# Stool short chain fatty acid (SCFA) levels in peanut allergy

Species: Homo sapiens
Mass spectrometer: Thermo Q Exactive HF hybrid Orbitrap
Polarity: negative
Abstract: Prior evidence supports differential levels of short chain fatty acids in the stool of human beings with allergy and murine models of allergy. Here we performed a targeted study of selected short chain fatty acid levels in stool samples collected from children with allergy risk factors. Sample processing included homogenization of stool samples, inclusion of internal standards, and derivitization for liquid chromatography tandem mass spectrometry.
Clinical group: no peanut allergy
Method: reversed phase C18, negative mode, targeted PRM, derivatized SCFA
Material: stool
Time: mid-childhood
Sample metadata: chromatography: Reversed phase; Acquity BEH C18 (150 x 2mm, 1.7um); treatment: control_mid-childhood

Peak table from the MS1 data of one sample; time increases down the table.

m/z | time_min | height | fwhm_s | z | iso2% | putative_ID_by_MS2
158.0562 | 4.66 | 5.8e4 | 5 | - | - |
156.9745 | 4.68 | 5.5e4 | 55 | - | - |
296.1001 | 4.69 | 5.6e4 | 44 | - | - |
225.0627 | 4.70 | 1.0e5 | 71 | - | - |
198.0515 | 4.70 | 9.6e4 | 55 | - | - |
154.0249 | 4.70 | 8.8e4 | 66 | - | - |
159.0402 | 4.70 | 7.2e4 | 51 | - | - |
294.0846 | 4.70 | 6.5e4 | 47 | - | - |
221.0677 | 4.70 | 2.1e5 | 71 | - | - |
156.0405 | 4.70 | 1.4e5 | 59 | - | - |
237.0628 | 4.70 | 1.2e5 | 50 | - | - |
207.0519 | 4.70 | 1.2e5 | 71 | - | - |
158.0464 | 4.70 | 9.5e4 | 21 | - | - |
266.0896 | 4.70 | 9.3e4 | 43 | - | - |
194.0677 | 4.70 | 8.7e4 | 88 | - | - |
264.0739 | 4.70 | 7.5e4 | 54 | - | - |
249.0630 | 4.70 | 6.4e4 | 45 | - | - |
290.0897 | 4.70 | 6.3e4 | 67 | - | - |
213.0626 | 4.70 | 6.2e4 | 49 | - | - |
282.0845 | 4.70 | 5.6e4 | 48 | - | - |
278.0895 | 4.72 | 8.8e4 | 70 | - | - |
174.0301 | 4.72 | 5.9e4 | 70 | - | - |
267.0736 | 4.74 | 6.0e4 | 44 | - | - |
219.0520 | 4.81 | 9.3e4 | 59 | - | - |
263.0899 | 4.81 | 6.4e4 | 50 | - | - |
183.0403 | 4.81 | 6.0e4 | 33 | - | - |
155.9905 | 4.86 | 1.2e5 | 96 | - | - |
173.9254 | 4.87 | 8.8e4 | 103 | - | - |
251.0785 | 4.91 | 1.1e5 | 57 | - | - |
185.0559 | 4.91 | 8.7e4 | 62 | - | - |
210.0516 | 4.91 | 1.4e5 | 14 | - | - |
197.0675 | 4.91 | 1.3e5 | 86 | - | - |
234.0630 | 4.91 | 7.2e4 | 57 | - | - |
224.0674 | 4.99 | 1.0e5 | 13 | - | - |
276.0739 | 4.99 | 6.2e4 | 46 | - | - |
254.0895 | 4.99 | 5.7e4 | 51 | - | - |
192.0408 | 5.14 | 8.6e4 | 59 | - | - |
264.0746 | 5.34 | 6.4e4 | 12 | - | - |
263.0786 | 5.34 | 4.6e6 | 5 | 1 | - |
361.0463 | 5.35 | 6.2e4 | 6 | - | - |
331.0662 | 5.35 | 2.6e5 | 5 | - | - |
247.0836 | 5.35 | 2.2e5 | 7 | 1 | - |
299.0553 | 5.35 | 1.0e5 | 5 | - | - |
249.0993 | 5.35 | 8.1e4 | 11 | - | - |
233.0678 | 5.40 | 1.2e5 | 71 | - | - |
268.1132 | 5.52 | 6.2e4 | 5 | - | - |
265.0943 | 5.53 | 7.0e4 | 21 | - | - |
224.0674 | 5.65 | 1.1e6 | 5 | 1 | - | C9H10N3O4-
180.0407 | 5.72 | 6.4e5 | 11 | - | - |
196.0624 | 5.75 | 6.1e4 | 67 | - | - |
252.0626 | 5.76 | 9.9e5 | 6 | 1 | - | C10H10N3O5-
320.0501 | 5.76 | 7.5e4 | 6 | - | - |
236.9294 | 5.88 | 5.6e4 | 89 | - | - |
205.8391 | 5.89 | 1.4e5 | 6 | - | - |
196.0675 | 5.89 | 1.1e5 | 7 | - | - |
341.9984 | 5.91 | 7.2e4 | 6 | - | - |
183.0959 | 5.91 | 6.5e4 | 6 | - | - |
197.0753 | 5.92 | 2.7e7 | 7 | 1 | 1 |
233.0524 | 5.92 | 9.9e5 | 6 | 1 | 30 |
195.0600 | 5.92 | 9.0e5 | 6 | 1 | - |
181.0803 | 5.92 | 4.3e5 | 7 | - | - |
230.0336 | 5.92 | 3.8e5 | 6 | - | - |
198.0726 | 5.92 | 2.6e5 | 8 | 1 | - |
196.0692 | 5.92 | 2.0e5 | 6 | - | - |
207.8363 | 5.92 | 1.3e5 | 4 | - | - |
265.0636 | 5.92 | 9.2e4 | 6 | - | - |
212.8343 | 5.92 | 8.2e4 | 110 | - | - |
180.9228 | 5.92 | 7.3e4 | 9 | - | - |
260.0717 | 5.92 | 7.4e4 | 4 | - | - |
199.8044 | 5.92 | 6.4e4 | 4 | - | - |
187.0064 | 5.92 | 9.5e4 | 49 | - | - |
297.0008 | 5.92 | 6.1e4 | 6 | - | - |
194.0567 | 5.93 | 1.1e7 | 7 | - | - |
232.0306 | 5.93 | 1.3e5 | 6 | - | - |
199.0820 | 5.93 | 8.9e4 | 7 | - | - |
206.0566 | 5.93 | 1.8e5 | 6 | - | - |
214.8326 | 5.93 | 6.6e4 | 118 | - | - |
174.0301 | 5.93 | 5.8e4 | 2 | - | - |
330.0945 | 5.94 | 2.4e5 | 5 | 1 | - |
284.0890 | 5.94 | 1.1e5 | 6 | - | - |
178.0250 | 5.94 | 6.4e4 | 10 | - | - |
193.0490 | 5.96 | 9.0e4 | 7 | - | - |
310.9312 | 5.96 | 6.4e4 | 167 | - | - |
196.0627 | 5.98 | 5.6e4 | 2 | - | - |
284.0892 | 6.19 | 6.8e4 | 6 | - | - |
284.1414 | 6.46 | 6.7e4 | 5 | - | - |
248.9605 | 6.59 | 1.1e5 | 227 | - | - |
264.0628 | 6.66 | 1.6e5 | 5 | - | - |
238.0832 | 6.78 | 3.8e5 | 5 | 1 | - |
187.0968 | 6.78 | 9.5e4 | 26 | - | - |
234.0519 | 6.87 | 4.4e5 | 5 | 1 | - |
314.1002 | 6.89 | 6.2e4 | 8 | - | - |
282.1288 | 6.95 | 7.7e4 | 7 | - | - |
213.0891 | 6.99 | 1.2e5 | 26 | - | - |
212.0938 | 6.99 | 9.2e4 | 28 | - | - |
213.0471 | 7.02 | 8.0e4 | 1 | - | - |
213.1037 | 7.07 | 4.0e7 | 5 | 1 | 1 |
249.0808 | 7.07 | 1.8e6 | 3 | 1 | 33 |
212.0977 | 7.07 | 1.0e6 | 5 | - | - |
197.1087 | 7.07 | 4.9e5 | 6 | 1 | - |
